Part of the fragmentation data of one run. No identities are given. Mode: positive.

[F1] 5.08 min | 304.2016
145.053:5 146.055:9 147.064:7 159.059:8 160.070:21 162.060:13 169.030:7 172.077:10 173.077:15 174.082:14 175.062:43 176.071:6 185.089:5 188.072:10 198.092:7 200.075:6 201.072:7 202.086:18 204.075:9 212.235:16 214.102:5 215.101:6 229.081:7 242.122:8 244.129:5 274.191:7 284.170:5 286.183:9 300.217:6 301.236:100 302.228:22

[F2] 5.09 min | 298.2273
159.070:65 160.072:5 168.081:16 172.078:43 173.082:8 184.077:100 185.085:41 186.091:19 198.091:12

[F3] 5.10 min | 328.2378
87.047:6 109.004:7 119.033:5 130.070:4 134.055:5 146.063:11 153.131:7 158.060:11 159.069:32 162.060:11 164.029:4 169.080:4 172.075:44 173.077:6 174.092:5 175.066:10 176.065:4 184.078:12 186.089:7 188.073:9 189.074:4 190.030:7 198.098:4 200.111:4 202.083:10 204.057:6 211.100:5 214.085:6 216.107:6 226.116:7 244.135:5 282.186:5 310.217:5 312.211:5 325.239:8 326.253:100

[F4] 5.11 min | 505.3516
69.074:6 107.084:4 111.116:6 135.118:41 153.129:100 154.130:9 171.141:54 172.143:10 189.149:4

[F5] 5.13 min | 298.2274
158.059:4 159.070:64 160.074:9 168.082:12 172.076:51 173.082:8 184.076:100 185.084:40 186.091:16 198.090:10

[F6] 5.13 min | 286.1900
103.058:4 118.068:6 130.063:4 146.062:6 147.070:20 159.072:8 175.064:67 176.068:7 183.066:5 184.076:5 186.057:100 187.061:9 188.073:30 189.075:14 190.074:4 199.119:6 201.078:9 201.144:6 202.089:17 259.152:5

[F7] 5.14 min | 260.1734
133.053:10 146.049:13 147.070:18 159.063:13 175.063:100 176.062:21 186.057:16 188.069:20 189.082:33 190.091:8 200.070:15 218.121:14 258.148:36

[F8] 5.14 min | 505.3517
109.102:5 135.116:25 153.129:100 154.134:4 171.140:35 172.140:5

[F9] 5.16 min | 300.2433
130.064:5 158.057:5 159.068:100 160.072:15 168.079:5 172.075:75 173.083:18 184.076:42 185.082:30 186.093:9 198.095:5 199.097:5 298.218:88

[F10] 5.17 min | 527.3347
118.075:5 169.047:20 182.996:4 187.056:9 193.117:6 211.130:44 212.138:22 229.139:5 357.186:75 358.189:13 363.264:5 381.262:100 382.255:8 408.121:4 444.984:7 525.368:4

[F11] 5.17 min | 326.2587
158.059:5 159.067:30 160.072:8 172.076:76 173.080:19 184.075:23 185.078:14 186.092:9 190.032:5 198.092:37 199.096:23 200.106:6 210.090:9 215.128:4 224.103:6 324.233:100

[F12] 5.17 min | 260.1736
146.060:61 147.080:21 149.072:16 174.072:23 175.062:100 176.070:30 186.054:49 188.071:28 189.075:17 258.154:39

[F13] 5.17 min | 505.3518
95.085:4 97.065:8 135.118:39 153.128:100 154.131:13 171.139:58 172.141:4

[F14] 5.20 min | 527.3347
109.103:8 153.130:4 169.051:15 187.058:12 193.128:5 200.069:5 203.028:7 211.130:100 212.132:4 229.148:5 260.162:6 268.176:6 286.268:8 305.128:4 313.101:6 316.239:4 342.976:5 357.190:99 358.190:10 359.193:6 363.251:7 363.397:5 381.256:90 382.256:13 391.161:4 395.155:6 423.259:6 424.401:6 427.189:5 452.260:7 511.415:6

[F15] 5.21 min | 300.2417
159.070:48 160.069:17 165.977:6 168.078:6 172.076:38 175.059:21 176.062:7 179.000:12 184.079:34 185.086:13 186.084:11 187.062:7 188.862:8 200.069:8 201.135:8 202.094:7 286.181:8 298.217:100 298.352:7

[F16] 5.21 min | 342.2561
69.068:7 105.073:6 158.063:24 159.068:100 160.076:19 162.053:23 168.078:7 171.016:9 172.076:34 173.079:22 176.073:6 183.065:7 184.082:9 185.077:10 186.089:17 188.088:9 196.075:19 198.090:24 201.105:10 210.091:11 211.099:10 212.110:22 223.110:9 224.101:9 230.114:11 238.120:6 239.130:7 242.127:8 244.138:22 252.160:7 266.161:10 268.176:7 315.072:9 324.236:11 326.303:8 340.223:57

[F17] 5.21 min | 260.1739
120.092:14 130.062:14 143.071:9 144.079:17 147.069:32 175.063:100 175.133:12 176.068:37 183.056:17 186.056:15 188.068:30 189.090:14 191.164:16 200.110:14 223.110:14 258.151:17

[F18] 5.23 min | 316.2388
120.050:5 146.060:22 147.063:6 158.058:10 159.068:100 160.076:11 162.053:22 163.059:5 172.078:25 174.056:11 175.063:40 176.065:6 186.093:50 187.092:6 188.070:18 189.078:6 200.074:6 211.090:4 214.079:5 242.151:8 298.222:9 299.217:4 314.217:61

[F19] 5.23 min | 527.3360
135.112:5 169.049:18 171.049:4 186.053:6 187.058:12 211.134:100 212.134:7 229.148:4 235.052:4 242.154:11 245.100:5 246.124:5 247.055:4 249.184:6 253.154:5 258.168:4 300.095:4 339.174:4 357.189:86 358.193:17 381.264:88 382.271:11 397.199:4 400.164:5 418.774:5 423.273:5 427.216:5 437.221:5 454.243:4 493.302:5 507.291:5

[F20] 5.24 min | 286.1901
130.070:7 133.060:4 146.062:20 147.071:17 148.078:8 156.079:5 168.070:5 172.072:4 175.063:100 181.113:7 184.081:9 185.853:5 186.056:83 187.058:23 188.070:48 189.076:8 197.088:4 198.096:5 200.081:11 201.081:9 203.092:9 206.092:4 214.084:12 215.082:6 216.102:9 242.146:5 251.150:5 256.083:5 260.158:6 268.166:6 273.147:4

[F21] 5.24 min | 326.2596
130.063:7 159.073:22 160.076:10 172.076:74 173.081:12 175.063:5 183.068:13 184.080:30 185.086:31 186.093:19 187.087:7 188.075:4 198.091:55 199.097:5 200.105:11 210.095:9 214.119:5 224.111:6 296.210:4 324.233:100

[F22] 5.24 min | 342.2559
129.076:12 144.034:12 153.138:13 158.064:27 159.067:100 160.074:30 172.077:78 173.076:39 174.089:11 176.071:23 181.980:16 184.072:43 186.095:50 187.098:16 188.066:13 196.078:19 198.082:32 210.094:27 211.090:12 212.101:13 213.114:11 222.097:14 228.137:12 230.114:11 238.121:17 242.116:17 244.141:22 247.085:12 252.125:16 254.154:11 258.147:12 281.211:12 283.267:12 323.214:15 324.236:19 340.228:65

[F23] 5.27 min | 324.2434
159.068:78 160.075:11 164.086:5 168.072:7 170.059:4 172.077:100 173.084:27 183.067:10 184.079:36 185.086:22 186.093:23 188.075:5 196.076:6 197.079:8 198.090:57 199.026:5 199.098:20 200.103:5 206.028:5 210.090:5 211.107:5 212.101:4 225.117:6 226.118:4 243.074:4 256.178:5

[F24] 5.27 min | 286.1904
104.050:8 145.053:5 146.063:20 147.069:18 158.068:8 160.078:7 162.051:7 172.083:8 174.055:14 175.064:100 178.055:10 186.056:97 187.063:10 188.073:6 196.078:11 198.101:8 199.062:6 200.074:25 201.078:8 202.091:21 213.077:5 214.125:7 221.135:9 230.124:5 240.171:10 241.160:11 284.320:5

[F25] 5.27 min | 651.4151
97.067:9 113.101:7 135.120:6 151.079:11 153.052:7 153.127:100 154.134:5 156.103:7 171.139:71 172.149:8 189.146:13 190.144:11 193.091:7 195.151:9 197.088:9 239.092:13 240.092:9 325.281:9 328.265:7 359.267:6 419.244:6 477.422:9

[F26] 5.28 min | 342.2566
89.038:14 135.119:13 139.120:21 144.057:13 158.064:41 159.066:100 160.072:36 162.058:20 170.059:20 172.076:83 175.063:39 176.071:45 180.077:20 183.066:14 184.079:41 185.085:14 186.096:37 188.023:20 196.069:29 197.090:17 198.088:58 199.101:25 200.093:24 201.108:17 210.091:27 214.111:17 215.101:16 217.040:18 229.100:18 238.140:16 244.129:40 254.159:16 282.207:14 301.145:14 324.237:56 340.227:64

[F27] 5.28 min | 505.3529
95.086:7 97.065:5 107.088:5 135.119:22 153.129:100 154.132:8 171.139:40 172.143:13

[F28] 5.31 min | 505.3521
107.086:5 111.115:9 135.118:26 153.129:100 154.131:7 171.139:41 172.140:10

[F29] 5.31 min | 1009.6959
135.118:8 153.129:56 154.130:5 171.139:100 172.144:15 189.149:28 239.095:4 275.115:5 293.123:12 341.265:9 359.277:16

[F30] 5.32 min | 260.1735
147.070:24 158.068:15 170.067:19 174.880:22 175.064:100 186.057:47 188.070:40 189.051:25 195.810:20 203.092:20

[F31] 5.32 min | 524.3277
106.931:10 127.006:10 153.126:45 164.086:12 175.066:11 183.091:10 187.063:14 193.126:12 199.169:8 211.131:60 212.138:9 226.129:9 245.036:11 245.115:13 260.169:8 270.174:11 288.159:9 290.001:16 291.109:8 329.161:14 357.190:69 381.260:100 382.267:15 393.169:9 411.198:6 433.258:8 509.328:8 521.352:10

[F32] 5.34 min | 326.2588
120.071:5 159.070:39 160.076:14 172.076:100 173.083:32 184.073:26 185.082:18 186.090:5 198.092:25 200.106:9 212.104:5 324.233:39

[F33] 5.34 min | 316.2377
111.116:6 146.062:15 159.069:21 160.073:4 170.096:8 174.061:6 175.061:35 176.067:7 186.054:9 188.070:21 189.075:15 198.094:4 202.091:4 216.111:5 261.064:4 314.214:100

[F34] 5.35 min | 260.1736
130.063:20 146.060:32 147.070:29 159.074:10 175.061:100 176.075:13 186.070:10 188.072:39 189.082:11 198.091:17 200.115:11 216.121:18 228.136:15

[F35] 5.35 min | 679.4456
67.054:6 97.100:15 107.086:5 108.087:8 109.027:5 111.043:24 111.116:10 123.114:6 129.090:7 130.062:5 135.117:24 139.037:6 145.114:6 153.054:13 153.129:60 154.157:6 155.117:5 163.150:51 164.155:6 171.066:14 171.139:66 172.143:9 179.145:7 181.159:57 182.165:18 199.171:100 201.081:6 213.077:6 230.105:5 239.096:24 240.092:6 241.130:6 257.104:8 275.110:11 333.137:6 467.736:7

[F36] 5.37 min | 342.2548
145.045:10 146.063:16 155.069:7 158.071:8 159.066:100 160.076:36 162.058:25 171.074:8 172.080:46 174.061:12 175.064:37 178.115:14 184.074:19 185.091:8 186.089:27 188.073:19 196.078:30 200.104:10 210.092:10 212.110:10 226.129:25 230.117:13 239.125:13 240.142:16 244.129:11 252.141:9 285.213:8 310.216:12 322.215:8 322.356:8 323.226:8 324.237:26 325.241:15 326.263:10 340.230:34 340.408:12

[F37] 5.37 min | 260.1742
143.079:6 146.059:10 147.073:22 154.071:6 158.060:9 161.047:7 174.055:12 175.063:100 176.067:31 186.062:15 188.078:26 189.073:10 205.169:10 219.120:6 258.151:19

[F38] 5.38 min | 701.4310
83.050:10 85.028:10 158.052:16 187.071:8 211.131:10 212.134:9 239.162:15 243.193:6 314.259:6 315.107:100 316.130:6 331.147:9 333.120:30 334.138:8 357.192:11 385.230:8 391.289:10 409.293:100 410.294:33 413.159:9 415.169:6 495.358:8 503.245:46 504.238:10 531.292:11 532.273:6 555.345:32 556.352:6 571.323:7 597.422:11 607.403:7

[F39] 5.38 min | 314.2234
93.058:10 129.054:13 146.061:21 147.071:14 153.012:13 159.069:11 161.103:14 162.057:24 172.085:15 173.089:10 174.053:13 175.064:100 176.069:26 184.085:8 186.056:32 187.063:11 188.069:65 189.079:30 190.082:9 197.034:10 198.083:10 199.053:11 200.081:15 202.097:27 208.046:13 209.086:11 212.110:9 225.047:10 226.119:11 230.121:10 250.736:10 272.200:13 285.213:11 296.342:14 297.198:11 312.221:10

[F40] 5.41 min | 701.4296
107.089:7 153.131:6 157.052:6 169.046:9 211.133:28 212.138:7 213.098:5 239.106:6 239.171:6 240.171:5 255.125:6 275.120:7 315.108:72 316.109:17 317.108:6 327.134:5 329.143:6 333.117:17 335.125:7 341.267:6 357.193:9 367.089:5 385.273:9 409.293:100 410.301:27 424.061:6 430.384:7 456.760:6 461.047:5 503.252:30 504.246:8 531.267:7 555.347:34 556.356:11 557.360:7 589.318:6

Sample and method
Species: Pseudomonas aeruginosa
MS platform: microTOF LC
Sample: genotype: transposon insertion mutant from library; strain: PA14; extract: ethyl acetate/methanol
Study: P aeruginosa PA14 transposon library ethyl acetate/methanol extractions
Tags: proteomics
